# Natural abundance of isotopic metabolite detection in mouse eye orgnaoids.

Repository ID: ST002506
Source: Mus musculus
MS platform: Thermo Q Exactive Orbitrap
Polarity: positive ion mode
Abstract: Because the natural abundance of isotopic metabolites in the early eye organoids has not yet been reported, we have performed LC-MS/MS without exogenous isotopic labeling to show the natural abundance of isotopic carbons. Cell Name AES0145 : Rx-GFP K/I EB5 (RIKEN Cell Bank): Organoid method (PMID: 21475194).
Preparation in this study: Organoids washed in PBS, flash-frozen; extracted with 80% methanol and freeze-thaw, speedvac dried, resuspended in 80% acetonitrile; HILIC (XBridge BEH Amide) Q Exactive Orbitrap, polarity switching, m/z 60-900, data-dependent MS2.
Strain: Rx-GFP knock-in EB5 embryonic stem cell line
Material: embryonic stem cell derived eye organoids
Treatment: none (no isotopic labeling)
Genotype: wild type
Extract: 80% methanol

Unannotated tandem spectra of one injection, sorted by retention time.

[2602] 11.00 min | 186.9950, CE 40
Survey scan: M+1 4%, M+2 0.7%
strong (>30%): 104.9921
weak (<5%): 92.4663 177.7378 83.7299 67.2479 60.2394 175.8670 157.4879 62.4016 57.8708 90.6308 77.1281 66.9637 85.8251

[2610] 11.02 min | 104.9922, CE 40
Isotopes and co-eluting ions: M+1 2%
strong (>30%): 85.2316 64.1173 96.5272 69.1432 70.0174 67.5549 57.4515

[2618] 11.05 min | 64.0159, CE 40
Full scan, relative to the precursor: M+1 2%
strong (>30%): 56.0835 54.7850 58.7578 54.4726 52.1014 60.7425 61.1658 52.0990 55.4134 57.8379 50.3494 50.1685 60.8479 50.5504

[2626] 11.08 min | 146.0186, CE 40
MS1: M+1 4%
strong (>30%): 104.9920
medium (5-30%): 72.0807 57.0337 60.8961

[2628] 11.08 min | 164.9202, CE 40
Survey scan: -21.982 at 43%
strong (>30%): 164.9201
medium (5-30%): 142.0350 82.9973 56.9688

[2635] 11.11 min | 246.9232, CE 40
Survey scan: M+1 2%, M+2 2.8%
strong (>30%): 164.9202

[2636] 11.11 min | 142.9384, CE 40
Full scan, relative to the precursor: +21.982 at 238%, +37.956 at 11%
strong (>30%): 115.0853 78.8339 56.1490 74.7301 70.8701

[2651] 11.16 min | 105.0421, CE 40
strong (>30%): 91.8228 65.2675 96.1772 60.9462 61.0957 54.1719

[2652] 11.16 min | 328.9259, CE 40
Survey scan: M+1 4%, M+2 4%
strong (>30%): 164.9203

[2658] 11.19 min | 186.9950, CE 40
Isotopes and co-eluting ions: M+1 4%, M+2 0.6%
strong (>30%): 104.9921
weak (<5%): 91.8243 82.2148 67.6755 102.3894 78.5841 89.9958 88.9052 64.2047

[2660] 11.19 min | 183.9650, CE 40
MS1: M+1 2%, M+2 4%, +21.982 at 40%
strong (>30%): 142.9385
medium (5-30%): 70.0228 83.5410 60.7009 53.1671 64.1846

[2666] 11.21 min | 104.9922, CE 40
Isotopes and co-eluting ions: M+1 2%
strong (>30%): 97.4653 91.8249 86.1201 93.6869 73.3954 51.2216 88.3176

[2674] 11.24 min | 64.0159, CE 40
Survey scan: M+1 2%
strong (>30%): 54.1250 51.2808

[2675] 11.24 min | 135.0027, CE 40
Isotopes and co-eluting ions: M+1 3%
strong (>30%): 135.0027 78.6919
medium (5-30%): 68.5492 64.9017 59.2422

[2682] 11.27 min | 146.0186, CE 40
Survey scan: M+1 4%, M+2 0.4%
strong (>30%): 104.9923 72.0807
medium (5-30%): 61.4971 59.6036 60.1667 59.1760 66.1716 63.6992 52.7791

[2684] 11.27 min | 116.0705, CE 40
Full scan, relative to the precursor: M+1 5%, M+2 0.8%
strong (>30%): 70.0651 116.0706

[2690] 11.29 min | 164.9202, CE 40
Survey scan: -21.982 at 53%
strong (>30%): 164.9205
medium (5-30%): 118.2971 68.2946 96.8289 88.5565 101.2357 58.1684

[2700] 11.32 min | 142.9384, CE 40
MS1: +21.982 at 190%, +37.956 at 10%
strong (>30%): 130.1292 98.0717 73.9845 66.0874

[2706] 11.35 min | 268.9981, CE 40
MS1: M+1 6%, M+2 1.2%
strong (>30%): 104.9922

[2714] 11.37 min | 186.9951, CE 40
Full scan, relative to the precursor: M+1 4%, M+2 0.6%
strong (>30%): 104.9922
weak (<5%): 85.9297 161.8716 52.0277 61.9328 112.8592 101.1286

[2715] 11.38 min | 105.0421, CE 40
strong (>30%): 60.9429 55.7670 65.9586

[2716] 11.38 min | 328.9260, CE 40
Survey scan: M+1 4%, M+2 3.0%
strong (>30%): 164.9202

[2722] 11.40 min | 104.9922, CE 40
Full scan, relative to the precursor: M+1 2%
strong (>30%): 68.5198 50.6966 98.2434 62.6841 67.1842 55.2378 51.8154

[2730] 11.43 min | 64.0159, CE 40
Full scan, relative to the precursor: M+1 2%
strong (>30%): 50.9160 51.8540

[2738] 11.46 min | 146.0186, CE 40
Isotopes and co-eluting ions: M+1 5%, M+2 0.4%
strong (>30%): 104.9925 72.0807
medium (5-30%): 56.0499

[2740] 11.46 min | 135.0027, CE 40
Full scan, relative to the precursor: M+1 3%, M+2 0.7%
strong (>30%): 135.0029 108.9057 55.7267

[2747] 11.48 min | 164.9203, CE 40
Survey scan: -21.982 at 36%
strong (>30%): 164.9201
medium (5-30%): 124.0582 124.0246 82.9979 101.0082 123.0339 115.8678 86.9197 75.9191

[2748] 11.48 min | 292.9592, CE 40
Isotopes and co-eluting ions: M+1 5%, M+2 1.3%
strong (>30%): 128.9533

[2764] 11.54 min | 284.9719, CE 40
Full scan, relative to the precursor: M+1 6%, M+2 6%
strong (>30%): 120.9662 104.9923 162.0502
medium (5-30%): 139.0988 179.8267 258.8098 185.1037 170.0438

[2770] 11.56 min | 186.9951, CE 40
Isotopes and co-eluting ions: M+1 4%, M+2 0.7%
strong (>30%): 104.9923
medium (5-30%): 119.0267 55.4732 71.6906 125.8216

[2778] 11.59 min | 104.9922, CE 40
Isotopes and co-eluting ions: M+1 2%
strong (>30%): 76.0952 67.5429

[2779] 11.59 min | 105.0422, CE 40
strong (>30%): 103.1083 86.8282 84.1140 97.0381

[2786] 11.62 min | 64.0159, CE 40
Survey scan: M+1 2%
strong (>30%): 56.5480 52.7092 53.3174

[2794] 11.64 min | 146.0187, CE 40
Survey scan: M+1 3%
strong (>30%): 104.9921
medium (5-30%): 72.0807 88.0873

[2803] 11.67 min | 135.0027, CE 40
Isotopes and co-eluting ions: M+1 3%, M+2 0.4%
strong (>30%): 135.0023
medium (5-30%): 92.1819 78.1947 60.7871

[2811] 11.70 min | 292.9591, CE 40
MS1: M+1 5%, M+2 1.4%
strong (>30%): 128.9534

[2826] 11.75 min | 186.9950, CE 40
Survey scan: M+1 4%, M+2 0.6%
strong (>30%): 104.9922
weak (<5%): 113.0553 69.8642 152.0100 95.3222

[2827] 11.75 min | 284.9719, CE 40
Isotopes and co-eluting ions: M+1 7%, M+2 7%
strong (>30%): 148.9643 163.9752 165.9907 120.9660 116.9921 132.0032
medium (5-30%): 110.9309 197.9626 117.9876 104.9923 141.9932 62.9819 162.0491 276.1564

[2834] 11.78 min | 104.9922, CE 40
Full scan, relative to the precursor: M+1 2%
strong (>30%): 68.5319 78.1941 58.2475 79.7409 50.7893 62.8349 73.8922 56.6780 56.8524 62.2952 72.4984

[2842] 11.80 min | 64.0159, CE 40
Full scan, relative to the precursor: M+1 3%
strong (>30%): 57.1354 62.2486

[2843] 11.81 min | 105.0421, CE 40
strong (>30%): 95.0016 79.9004 87.0086 71.9438 65.9677 88.0822 74.9467 62.0002 91.9301 71.0117 80.0507 68.9680 77.9647 59.9178

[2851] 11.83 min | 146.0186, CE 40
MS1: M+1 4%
strong (>30%): 104.9921
medium (5-30%): 72.0807 104.9984 61.0340 58.9118

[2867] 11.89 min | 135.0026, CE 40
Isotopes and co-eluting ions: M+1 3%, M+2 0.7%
strong (>30%): 135.0029 114.0299 103.0071 125.0781 107.9737

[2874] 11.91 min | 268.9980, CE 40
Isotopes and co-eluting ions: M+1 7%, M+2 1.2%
strong (>30%): 104.9921

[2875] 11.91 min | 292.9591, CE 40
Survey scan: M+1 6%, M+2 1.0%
strong (>30%): 128.9533

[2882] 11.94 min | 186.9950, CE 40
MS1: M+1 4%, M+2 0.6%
strong (>30%): 104.9921
weak (<5%): 145.8554 68.0865 60.9611 53.9602

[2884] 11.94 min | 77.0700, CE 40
strong (>30%): 59.0597 77.0700 60.0437

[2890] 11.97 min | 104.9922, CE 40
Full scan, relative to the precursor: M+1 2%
strong (>30%): 57.5807 60.3673 58.2889 69.8064 90.4240 55.7626 53.0951

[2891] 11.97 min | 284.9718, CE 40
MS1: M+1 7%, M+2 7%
strong (>30%): 120.9660 148.9642 104.9922 163.9748 116.9922 165.9913
medium (5-30%): 132.0034 162.0498 117.9875 197.9620 110.9313 122.9020 222.0559

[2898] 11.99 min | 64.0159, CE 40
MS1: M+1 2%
strong (>30%): 60.4433 60.1172 55.8471 50.8630

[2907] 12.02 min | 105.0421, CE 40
strong (>30%): 75.1367 90.3091 69.8079 63.4290 54.8447

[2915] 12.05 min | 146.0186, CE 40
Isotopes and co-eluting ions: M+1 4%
strong (>30%): 104.9921
medium (5-30%): 72.0808 138.6384 72.5442

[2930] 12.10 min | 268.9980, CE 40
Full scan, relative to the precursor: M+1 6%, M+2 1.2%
strong (>30%): 104.9922

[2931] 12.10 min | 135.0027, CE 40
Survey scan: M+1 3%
strong (>30%): 135.0021 122.3715 75.8711 89.3041 127.8070 71.1336 114.1656

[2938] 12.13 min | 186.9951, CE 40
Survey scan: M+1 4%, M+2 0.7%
strong (>30%): 104.9922
weak (<5%): 137.8584 85.2803 66.1652 69.9109 53.8883

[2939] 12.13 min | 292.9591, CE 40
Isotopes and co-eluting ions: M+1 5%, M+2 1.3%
strong (>30%): 128.9532

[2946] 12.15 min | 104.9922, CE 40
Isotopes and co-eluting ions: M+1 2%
strong (>30%): 53.9495 50.4347

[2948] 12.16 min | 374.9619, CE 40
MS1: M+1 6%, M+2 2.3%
strong (>30%): 128.9533

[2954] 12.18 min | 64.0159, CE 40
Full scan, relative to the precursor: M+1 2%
strong (>30%): 51.4122 52.7649 50.1609

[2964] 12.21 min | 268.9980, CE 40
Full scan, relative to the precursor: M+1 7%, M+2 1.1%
strong (>30%): 104.9922 105.9955

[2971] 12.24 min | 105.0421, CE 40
strong (>30%): 100.5673 79.9962 56.0555 78.8046 51.2025 66.6236 53.1656

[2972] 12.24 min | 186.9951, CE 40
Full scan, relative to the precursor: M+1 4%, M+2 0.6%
strong (>30%): 105.9955 104.9922
medium (5-30%): 71.2336 103.2207 65.2527 124.5741 56.4351 75.3596 56.3352

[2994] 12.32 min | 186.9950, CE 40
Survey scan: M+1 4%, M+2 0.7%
strong (>30%): 104.9921
medium (5-30%): 100.0754 60.5000 75.4521 72.4748 124.8660 66.1818
weak (<5%): 74.2868 96.1862 53.3750

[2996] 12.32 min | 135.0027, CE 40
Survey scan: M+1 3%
strong (>30%): 135.0029 77.1303 54.5136 65.6762 63.9889
medium (5-30%): 74.1019 57.4408

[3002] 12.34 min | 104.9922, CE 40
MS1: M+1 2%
strong (>30%): 68.3864 59.4147 56.6244 64.5416

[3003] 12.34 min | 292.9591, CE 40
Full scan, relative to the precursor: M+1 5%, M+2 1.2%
strong (>30%): 128.9533

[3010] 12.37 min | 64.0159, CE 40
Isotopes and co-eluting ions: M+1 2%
strong (>30%): 61.8919

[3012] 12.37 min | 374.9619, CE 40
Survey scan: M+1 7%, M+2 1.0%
strong (>30%): 128.9533

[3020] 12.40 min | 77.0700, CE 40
strong (>30%): 59.0597 77.0700 60.0437
weak (<5%): 50.8908

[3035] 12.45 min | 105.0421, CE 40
strong (>30%): 88.8951 70.4297 89.4701 51.8327 93.9844 51.3630

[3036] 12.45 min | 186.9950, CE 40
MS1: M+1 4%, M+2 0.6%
strong (>30%): 104.9921 105.9954
medium (5-30%): 144.8873 108.9454 149.9637 91.9881 105.9582 140.0226

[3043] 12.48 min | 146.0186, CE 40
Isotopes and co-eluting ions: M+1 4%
strong (>30%): 104.9921
medium (5-30%): 72.0808 104.5223 54.1469 69.3215 75.3547 56.2971

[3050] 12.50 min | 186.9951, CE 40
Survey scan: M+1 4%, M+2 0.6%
strong (>30%): 104.9922
medium (5-30%): 175.5920 151.5332
weak (<5%): 111.5670 85.5132 121.7076

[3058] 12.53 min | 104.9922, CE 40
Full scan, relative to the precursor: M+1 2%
strong (>30%): 95.9508 94.6475 67.8809 57.4285 53.4342

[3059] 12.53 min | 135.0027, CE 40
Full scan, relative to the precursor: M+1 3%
strong (>30%): 135.0025
medium (5-30%): 123.7422 81.4230 87.3711 95.6429 84.4084 66.8671 103.1282

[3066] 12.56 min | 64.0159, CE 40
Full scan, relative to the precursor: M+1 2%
strong (>30%): 61.2296 51.4059 61.2515 60.2572 55.3951 51.4318 50.2998 57.6337 57.8187 58.6281 60.0827 50.6697 61.0509 52.2278

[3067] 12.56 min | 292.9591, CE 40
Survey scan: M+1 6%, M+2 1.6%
strong (>30%): 128.9533

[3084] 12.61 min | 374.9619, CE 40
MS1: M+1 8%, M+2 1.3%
strong (>30%): 128.9533

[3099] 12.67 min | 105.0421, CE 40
strong (>30%): 89.6330 83.4099

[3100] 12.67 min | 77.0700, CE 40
strong (>30%): 59.0598 77.0700 60.0437
weak (<5%): 59.4293 73.6028 52.6755

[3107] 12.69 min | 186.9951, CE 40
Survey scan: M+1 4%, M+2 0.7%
strong (>30%): 104.9922
weak (<5%): 88.9721 66.9047 50.0647

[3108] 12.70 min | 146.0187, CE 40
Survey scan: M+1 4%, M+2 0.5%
strong (>30%): 104.9923
medium (5-30%): 72.0808 57.0335 96.0867

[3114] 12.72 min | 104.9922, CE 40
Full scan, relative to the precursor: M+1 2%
strong (>30%): 93.5563 82.1154 95.9772

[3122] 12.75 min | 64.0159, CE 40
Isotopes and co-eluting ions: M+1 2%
strong (>30%): 54.4095 52.1672

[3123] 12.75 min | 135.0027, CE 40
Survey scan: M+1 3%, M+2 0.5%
strong (>30%): 135.0028 121.3221 78.0951 65.5280 79.6548 51.1584

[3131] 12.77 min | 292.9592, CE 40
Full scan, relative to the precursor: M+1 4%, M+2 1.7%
strong (>30%): 128.9534

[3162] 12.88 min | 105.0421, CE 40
strong (>30%): 71.2264 62.5466 53.1861 81.1063 57.4352 78.2188 53.5229

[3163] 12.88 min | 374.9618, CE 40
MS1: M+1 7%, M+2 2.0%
strong (>30%): 128.9533

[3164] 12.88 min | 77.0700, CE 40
strong (>30%): 59.0597 77.0700 60.0438
weak (<5%): 70.5136 70.5780 50.7997 65.7195 55.5061

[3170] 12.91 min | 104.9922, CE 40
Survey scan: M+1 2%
strong (>30%): 95.0642 97.0412 76.0337 75.9263 78.9455 73.9718 99.0057 87.0730 65.8953 51.0222

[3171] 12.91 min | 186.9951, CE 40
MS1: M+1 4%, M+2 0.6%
strong (>30%): 104.9921
weak (<5%): 183.9990 72.4282 69.5979 179.3231 57.3627 58.3198 93.0904
